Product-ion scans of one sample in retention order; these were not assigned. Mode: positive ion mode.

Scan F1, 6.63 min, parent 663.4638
- w (<5%): 205.075; 214.119; 217.056; 309.209; 372.711; 384.854; 405.382; 470.708; 495.838; 570.234; 571.823; 605.850; 623.346
- s (>20%): 663.465

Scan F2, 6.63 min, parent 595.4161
- s (>20%): 129.985; 184.892; 207.169; 209.070; 283.271; 309.202; 311.258; 365.225; 371.159; 385.194; 395.873; 405.270; 448.285; 552.307

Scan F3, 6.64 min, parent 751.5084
- s (>20%): 309.211; 309.246; 331.146; 371.165; 460.230; 561.622; 610.621; 631.432; 693.337; 709.383; 710.381; 711.355; 711.394; 751.509

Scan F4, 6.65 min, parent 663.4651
- w (<5%): 107.958; 265.311; 295.883; 305.303; 343.142; 360.883; 391.324; 481.270; 486.285; 551.339; 589.645; 621.741; 661.160
- s (>20%): 663.466

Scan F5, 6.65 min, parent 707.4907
- s (>20%): 140.069; 310.103; 310.202; 320.223; 372.150; 386.171; 420.238; 421.798; 579.032; 591.764; 592.844; 629.767; 705.504; 707.491

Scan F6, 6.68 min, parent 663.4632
- m (5-20%): 158.970; 216.930; 253.075; 273.146; 302.964; 348.135; 365.149; 425.194; 425.238; 439.203; 528.802; 533.062; 661.456
- s (>20%): 663.461

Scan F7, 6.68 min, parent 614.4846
- s (>20%): 133.078; 184.893; 203.110; 284.878; 314.021; 365.195; 385.249; 416.132; 439.096; 451.963; 477.403; 478.874; 511.827; 564.257

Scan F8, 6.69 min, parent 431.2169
- m (5-20%): 159.908; 166.891; 169.128; 379.415
- s (>20%): 156.108; 158.980; 184.888; 226.086; 307.095; 308.094; 311.300; 312.295; 388.278; 429.312

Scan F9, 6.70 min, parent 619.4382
- m (5-20%): 128.959; 226.952; 237.148; 260.979; 283.351; 351.672; 361.322; 419.244; 425.227; 437.236; 534.350; 588.801; 617.388
- s (>20%): 619.439

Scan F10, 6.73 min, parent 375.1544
- m (5-20%): 113.882; 243.150; 270.848
- s (>20%): 129.066; 142.077; 157.108; 157.134; 214.866; 220.020; 229.191; 231.100; 231.154; 255.220; 357.229

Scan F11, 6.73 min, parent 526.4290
- s (>20%): 133.089; 153.025; 173.075; 177.109; 184.891; 211.099; 216.919; 219.073; 293.826; 330.245; 331.179; 372.147; 380.246; 419.167

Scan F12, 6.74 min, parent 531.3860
- w (<5%): 111.041; 199.254; 244.841; 343.276; 349.182; 414.287; 435.459; 451.786; 459.348; 477.769; 482.427
- m (5-20%): 328.941; 409.734
- s (>20%): 531.389

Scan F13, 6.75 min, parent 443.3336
- w (<5%): 237.798; 261.124; 439.267
- m (5-20%): 175.034; 184.804; 205.115; 227.105; 265.909; 297.330; 340.164; 358.151; 383.155; 441.280
- s (>20%): 443.333

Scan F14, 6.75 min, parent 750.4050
- s (>20%): 185.902; 269.096; 321.125; 331.157; 333.952; 335.069; 399.207; 430.898; 507.196; 693.338; 709.381; 710.389; 711.379; 712.384

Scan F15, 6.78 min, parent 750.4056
- m (5-20%): 265.931; 299.166; 557.800; 561.802; 693.356; 694.345; 696.385
- s (>20%): 229.071; 446.829; 653.340; 709.384; 710.387; 711.376; 712.388

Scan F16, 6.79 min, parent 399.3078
- w (<5%): 118.883; 280.908; 284.264; 311.283; 355.092; 357.150
- m (5-20%): 154.056; 175.021; 193.091; 199.021; 217.110; 253.833; 283.267
- s (>20%): 399.307

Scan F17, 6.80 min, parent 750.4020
- s (>20%): 194.116; 203.082; 358.785; 441.088; 452.222; 489.205; 653.158; 693.354; 694.330; 700.266; 709.387; 710.382; 711.371; 712.383

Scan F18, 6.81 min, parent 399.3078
- m (5-20%): 103.131; 152.948; 170.997; 175.016; 177.057; 218.779; 283.266; 296.288; 320.804; 336.017; 357.137; 374.739; 380.444
- s (>20%): 399.308

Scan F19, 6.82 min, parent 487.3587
- m (5-20%): 131.969; 144.931; 184.891; 199.125; 243.827; 265.902; 275.110; 365.390; 371.165; 419.228; 429.259; 451.093; 485.125
- s (>20%): 487.361

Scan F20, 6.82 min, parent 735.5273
- m (5-20%): 240.905; 286.877; 370.245
- s (>20%): 163.815; 184.883; 258.080; 276.197; 282.943; 311.301; 378.300; 417.465; 443.222; 505.194; 735.520

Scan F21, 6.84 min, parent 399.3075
- m (5-20%): 107.971; 156.994; 184.888; 282.277; 283.278; 324.150; 348.180; 382.765; 396.377
- s (>20%): 107.084; 139.132; 215.094; 399.310

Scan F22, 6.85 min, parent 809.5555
- s (>20%): 253.934; 310.858; 342.002; 371.188; 393.904; 450.324; 506.121; 603.590; 627.568; 647.777; 691.446; 710.161; 727.546; 800.423

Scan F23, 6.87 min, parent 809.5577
- m (5-20%): 264.968; 697.042
- s (>20%): 177.052; 349.210; 362.925; 380.809; 407.811; 519.031; 610.106; 624.451; 697.730; 742.943; 745.729; 809.568

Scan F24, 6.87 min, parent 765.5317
- m (5-20%): 142.937; 156.001; 199.097; 203.073; 207.053; 220.945; 227.955; 358.830; 372.785; 452.781; 472.866; 489.284; 745.294
- s (>20%): 765.529

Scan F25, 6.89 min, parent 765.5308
- m (5-20%): 132.991; 134.996; 158.963; 162.057; 192.003; 236.921; 252.917; 312.250; 365.165; 379.118; 537.396; 555.832; 573.611
- s (>20%): 765.533

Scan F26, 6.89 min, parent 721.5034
- w (<5%): 535.741
- m (5-20%): 158.961; 216.058; 226.952; 250.177; 355.281; 355.820; 481.933; 485.071; 508.744; 608.730; 684.024; 704.053
- s (>20%): 721.508

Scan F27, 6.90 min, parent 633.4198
- s (>20%): 172.092; 178.985; 226.952; 239.089; 295.114; 304.974; 371.165; 404.970; 544.381; 614.341; 616.815; 617.414; 631.354; 633.425

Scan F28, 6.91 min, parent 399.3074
- m (5-20%): 105.065; 228.990; 278.103; 283.080; 311.325; 313.225; 324.340; 325.172; 331.030; 340.333; 343.125; 352.352; 363.346
- s (>20%): 399.309

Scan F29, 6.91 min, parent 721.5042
- w (<5%): 128.957; 214.995; 244.119; 270.967; 285.271; 294.878; 355.281; 371.165; 383.190; 455.746; 503.858; 525.278; 617.013
- s (>20%): 721.510

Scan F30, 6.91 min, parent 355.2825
- s (>20%): 99.063; 133.026; 162.143; 181.076; 189.107; 222.136; 267.153; 352.778; 355.283

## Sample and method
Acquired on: maXis
Preparation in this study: Compounds diluted from 10 mM DMSO stock to 10 µM in methanol; Kinetex C18 column, 7 min water-acetonitrile gradient with 0.1% formic acid; maXis qTOF, positive ESI, data-dependent MS/MS.
Method: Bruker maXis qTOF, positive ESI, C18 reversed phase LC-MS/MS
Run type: standard
Material: natural product library compound MLS001159063
Study: NIH Natural Products Library
